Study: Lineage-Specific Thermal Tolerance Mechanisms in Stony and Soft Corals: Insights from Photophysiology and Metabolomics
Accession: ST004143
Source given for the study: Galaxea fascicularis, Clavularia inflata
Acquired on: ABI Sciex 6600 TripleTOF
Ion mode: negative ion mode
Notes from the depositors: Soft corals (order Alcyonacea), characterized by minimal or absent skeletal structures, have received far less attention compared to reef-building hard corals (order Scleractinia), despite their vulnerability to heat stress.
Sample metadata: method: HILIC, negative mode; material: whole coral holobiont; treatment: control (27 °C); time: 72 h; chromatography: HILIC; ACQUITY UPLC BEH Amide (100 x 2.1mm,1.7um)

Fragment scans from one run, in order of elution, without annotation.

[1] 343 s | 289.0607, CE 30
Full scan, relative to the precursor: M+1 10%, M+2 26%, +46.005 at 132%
+++ (40-100%): [174.0096	245.0787]

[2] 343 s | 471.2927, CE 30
+ (0-10%): [172.1017	172.1192]
++ (10-40%): [118.0482]
+++ (40-100%): [471.2942]

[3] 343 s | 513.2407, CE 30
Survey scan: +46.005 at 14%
++ (10-40%): [513.2343]
+++ (40-100%): [353.1806	461.7201	476.7341]

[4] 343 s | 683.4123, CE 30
+ (0-10%): [653.3950]
+++ (40-100%): [683.4048]

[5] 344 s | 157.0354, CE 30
+ (0-10%): [43.0201	93.0438	95.0593	100.9695]
+++ (40-100%): [59.0146]

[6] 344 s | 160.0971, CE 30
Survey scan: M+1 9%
+++ (40-100%): [59.0154]

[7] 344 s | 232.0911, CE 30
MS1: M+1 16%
+ (0-10%): [59.0118]
++ (10-40%): [73.0364	145.0650]
+++ (40-100%): [73.0423	100.9667	140.0837]

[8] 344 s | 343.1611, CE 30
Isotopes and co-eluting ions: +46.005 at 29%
+++ (40-100%): [283.2516	299.1295]

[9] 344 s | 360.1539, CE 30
+++ (40-100%): [74.0279	144.0759]

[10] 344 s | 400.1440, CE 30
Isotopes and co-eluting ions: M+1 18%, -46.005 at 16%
+++ (40-100%): [145.0938]

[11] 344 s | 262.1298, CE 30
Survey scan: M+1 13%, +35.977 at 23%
++ (10-40%): [101.0224]
+++ (40-100%): [59.0113	97.0122]

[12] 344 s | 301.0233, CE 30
+++ (40-100%): [43.0007	59.0136]

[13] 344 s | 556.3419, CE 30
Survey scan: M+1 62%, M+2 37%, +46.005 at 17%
++ (10-40%): [556.3233]
+++ (40-100%): [556.3426]

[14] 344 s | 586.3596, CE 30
+++ (40-100%): [542.3126	586.3635]

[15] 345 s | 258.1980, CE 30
+ (0-10%): [93.0472]
++ (10-40%): [82.0680	197.1613]
+++ (40-100%): [145.0955	214.1850]

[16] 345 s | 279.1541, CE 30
++ (10-40%): [64.9511	93.0475]
+++ (40-100%): [74.0255	118.0491]

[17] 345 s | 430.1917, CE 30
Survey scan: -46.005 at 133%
++ (10-40%): [145.0615]
+++ (40-100%): [128.0379	386.1645	430.1896]

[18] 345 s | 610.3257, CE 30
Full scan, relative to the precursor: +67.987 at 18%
++ (10-40%): [610.3928]
+++ (40-100%): [610.3085	610.3270]

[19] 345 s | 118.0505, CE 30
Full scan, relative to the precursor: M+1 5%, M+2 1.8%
+++ (40-100%): [74.0236]

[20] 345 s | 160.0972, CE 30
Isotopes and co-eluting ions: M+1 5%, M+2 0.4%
+++ (40-100%): [59.0141]

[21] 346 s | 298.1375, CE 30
++ (10-40%): [109.0414]
+++ (40-100%): [93.0438	101.0244	118.0514]

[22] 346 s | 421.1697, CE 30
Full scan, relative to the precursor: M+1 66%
++ (10-40%): [71.0337	127.0474]
+++ (40-100%): [128.0346	145.0598	164.0686	256.1006]

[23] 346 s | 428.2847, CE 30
+++ (40-100%): [116.0698	256.2062	384.2957	398.2015]

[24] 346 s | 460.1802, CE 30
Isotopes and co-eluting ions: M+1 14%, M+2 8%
+ (0-10%): [203.0751	203.0871]
++ (10-40%): [89.0221	118.0505	237.0309	259.0128]
+++ (40-100%): [128.0367	256.0911	314.1165	442.2057	460.1777]

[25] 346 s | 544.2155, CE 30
+++ (40-100%): [258.0967]

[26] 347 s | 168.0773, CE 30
+++ (40-100%): [41.9976]

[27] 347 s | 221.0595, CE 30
+++ (40-100%): [59.0138]

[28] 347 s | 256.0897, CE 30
+ (0-10%): [59.0146	66.0396	109.0405]
+++ (40-100%): [93.0458]

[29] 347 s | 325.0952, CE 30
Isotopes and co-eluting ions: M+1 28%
++ (10-40%): [225.0929]
+++ (40-100%): [59.0149	149.0730]

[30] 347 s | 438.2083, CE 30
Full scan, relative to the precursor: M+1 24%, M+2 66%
+ (0-10%): [277.1435]
++ (10-40%): [153.0741	284.1260	321.1344]
+++ (40-100%): [438.2094]
